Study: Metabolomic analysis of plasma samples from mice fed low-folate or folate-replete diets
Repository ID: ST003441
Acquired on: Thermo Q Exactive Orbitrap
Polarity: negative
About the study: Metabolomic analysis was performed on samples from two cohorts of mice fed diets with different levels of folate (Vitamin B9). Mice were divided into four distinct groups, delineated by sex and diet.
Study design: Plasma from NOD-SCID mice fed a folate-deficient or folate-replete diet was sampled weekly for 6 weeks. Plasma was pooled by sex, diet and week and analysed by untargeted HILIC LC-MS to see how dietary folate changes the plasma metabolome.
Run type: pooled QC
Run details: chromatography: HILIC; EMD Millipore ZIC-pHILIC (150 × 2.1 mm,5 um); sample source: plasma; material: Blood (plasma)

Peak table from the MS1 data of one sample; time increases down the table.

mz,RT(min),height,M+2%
181.060,13.63,1.8e4,-
265.058,13.63,1.7e4,-
203.089,13.65,3.9e4,-
351.011,13.65,2.4e4,-
381.204,13.67,3.4e4,-
285.039,13.67,3.2e4,-
235.122,13.67,3.1e4,-
229.081,13.67,2.7e4,-
321.201,13.67,2.4e4,-
391.003,13.67,1.9e4,-
307.030,13.67,1.7e4,-
374.135,13.67,1.6e4,-
263.069,13.67,1.5e4,-
319.065,13.69,1.1e5,-
427.010,13.69,1.6e4,-
269.074,13.69,1.6e4,-
94.993,13.71,7.2e4,-
153.113,13.73,6.3e4,-
122.073,13.73,2.4e4,-
309.054,13.75,2.7e4,-
251.063,13.77,1.7e4,-
320.064,13.77,1.5e4,-
356.187,13.79,3.1e4,-
226.109,13.79,1.8e4,-
125.900,13.83,7.8e4,-
164.984,13.83,1.9e4,-
199.135,13.87,1.5e4,-
221.119,13.89,2.0e4,-
172.966,13.89,1.9e4,-
94.984,13.91,3.4e4,-
278.929,13.91,1.9e4,-
438.867,13.91,1.6e4,-
269.104,13.93,1.9e4,-
205.833,13.93,1.7e4,-
125.900,13.95,8.1e4,-
386.183,13.95,2.4e4,-
172.952,13.95,2.1e4,-
249.171,13.99,1.5e4,-
96.978,14.01,1.4e5,-
203.835,14.01,1.7e4,-
242.177,14.03,1.6e4,-
97.030,14.08,2.1e4,-
172.952,14.10,2.4e4,-
251.166,14.10,1.7e4,-
341.193,14.12,1.8e4,-
342.136,14.14,2.5e4,-
211.061,14.14,2.2e4,-
138.056,14.14,1.6e4,-
341.044,14.14,1.6e4,-
198.078,14.14,1.6e4,-
180.067,14.14,1.6e4,-
156.078,14.16,4.1e4,-
132.086,14.16,2.3e4,-
317.026,14.16,1.8e4,-
335.027,14.16,1.8e4,-
213.085,14.16,1.7e4,-
178.060,14.18,1.3e5,-
369.199,14.18,3.8e4,-
229.063,14.18,2.7e4,-
362.149,14.18,2.4e4,-
253.078,14.18,2.2e4,-
279.069,14.18,1.8e4,-
278.882,14.18,1.5e4,-
235.080,14.20,8.6e4,-
138.094,14.20,5.2e4,-
205.095,14.20,3.2e4,-
384.194,14.20,2.8e4,-
174.102,14.20,2.1e4,-
295.035,14.20,2.1e4,-
245.088,14.20,1.8e4,-
301.052,14.22,5.8e4,-
187.072,14.22,2.5e4,-
99.009,14.22,1.7e4,-
407.016,14.24,1.6e4,-
196.098,14.24,1.6e4,-
168.949,14.30,2.8e4,-
181.062,14.34,1.8e4,-
231.088,14.36,1.6e4,-
224.916,14.38,1.9e4,-
185.046,14.38,1.7e4,-
176.942,14.40,1.5e4,-
125.900,14.42,6.7e4,-
212.939,14.42,1.8e4,-
93.019,14.42,1.6e4,-
206.938,14.42,1.5e4,-
381.863,14.48,1.7e4,-
167.054,14.48,1.6e4,-
461.161,14.50,2.1e4,-
207.140,14.50,1.6e4,-
172.951,14.52,3.0e4,-
232.937,14.54,2.3e4,-
156.956,14.56,7.7e4,-
321.896,14.58,1.9e4,-
274.926,14.60,1.7e4,-
172.951,14.64,2.5e4,-
172.966,14.64,2.2e4,-
197.082,14.64,1.6e4,-
197.155,14.64,1.5e4,-
93.019,14.68,2.1e4,-
122.968,14.70,1.3e5,-
250.037,14.72,2.2e4,-
114.937,14.76,4.1e4,-
470.010,14.78,2.1e4,-
305.177,14.80,2.0e4,-
460.848,14.80,1.7e4,-
420.856,14.82,3.9e4,-
256.903,14.82,1.7e4,-
105.020,14.82,1.6e4,-
82.961,14.82,1.6e4,-
188.955,14.84,1.6e4,-
152.972,14.86,3.3e4,-
201.114,14.88,1.6e4,-
154.063,14.88,1.6e4,-
196.098,14.88,1.6e4,-
93.019,14.90,1.8e4,-
256.915,14.90,1.6e4,-
520.812,14.90,1.6e4,-
170.029,14.90,1.5e4,-
185.046,14.90,1.5e4,-
172.951,14.92,2.8e4,-
196.911,14.92,2.6e4,-
238.902,14.92,1.7e4,-
212.938,14.92,1.5e4,-
327.986,14.94,1.6e4,-
114.934,14.96,3.9e4,-
290.030,14.96,3.3e4,-
172.965,14.96,2.7e4,-
176.930,14.96,2.4e4,-
125.900,14.98,6.1e4,-
143.916,14.98,2.2e4,-
510.877,14.98,1.6e4,-
117.929,15.00,8.2e4,-
316.913,15.00,1.8e4,-
176.896,15.04,2.4e4,-
312.915,15.08,1.8e4,-
192.912,15.10,8.5e4,-
172.951,15.10,2.6e4,-
118.927,15.10,2.4e4,-
125.900,15.12,6.1e4,-
249.171,15.12,1.9e4,-
221.119,15.12,1.9e4,-
105.056,15.12,1.6e4,-
438.867,15.12,1.6e4,-
428.839,15.14,2.9e4,-
280.904,15.16,8.5e4,-
273.884,15.18,7.4e4,-
344.854,15.18,2.3e4,-
226.109,15.18,1.7e4,-
281.903,15.18,1.6e4,-
196.904,15.22,7.3e4,-
274.881,15.22,5.4e4,-
350.862,15.24,7.5e4,-
72.970,15.24,1.6e4,-
393.864,15.26,1.8e4,-
262.920,15.26,1.8e4,-
236.871,15.28,1.6e4,-
170.102,15.28,1.6e4,-
92.026,15.28,1.5e4,-
232.937,15.30,3.4e4,-
408.839,15.32,2.4e4,-
159.030,15.32,1.8e4,-
305.995,15.38,2.1e4,-
416.843,15.38,1.8e4,-
172.951,15.40,3.3e4,-
270.889,15.40,2.0e4,-
214.934,15.40,1.7e4,-
438.826,15.40,1.6e4,-
430.821,15.40,1.5e4,-
139.077,15.42,1.8e4,-
154.051,15.42,1.8e4,-
274.925,15.42,1.7e4,-
184.098,15.42,1.6e4,-
311.902,15.44,5.1e4,-
234.922,15.46,1.3e5,-
297.918,15.46,3.6e4,-
236.174,15.46,2.7e4,-
278.882,15.46,2.0e4,-
235.922,15.46,1.6e4,-
199.062,15.46,1.5e4,-
125.900,15.48,6.1e4,-
220.888,15.48,1.7e4,-
222.927,15.53,2.1e4,-
119.035,15.53,1.7e4,-
172.951,15.55,2.9e4,-
125.900,15.57,6.4e4,-
91.040,15.57,1.7e4,-
226.109,15.57,1.6e4,-
125.098,15.57,1.6e4,-
154.943,15.57,1.5e4,-
140.011,15.57,1.5e4,-
136.937,15.59,3.3e4,-
103.999,15.59,1.8e4,-
94.984,15.61,3.1e4,-
235.954,15.65,2.5e4,-
255.881,15.65,2.0e4,-
172.993,15.65,1.8e4,-
199.135,15.65,1.6e4,-
239.113,15.65,1.5e4,-
136.992,15.69,4.1e4,-
352.859,15.69,2.8e4,-
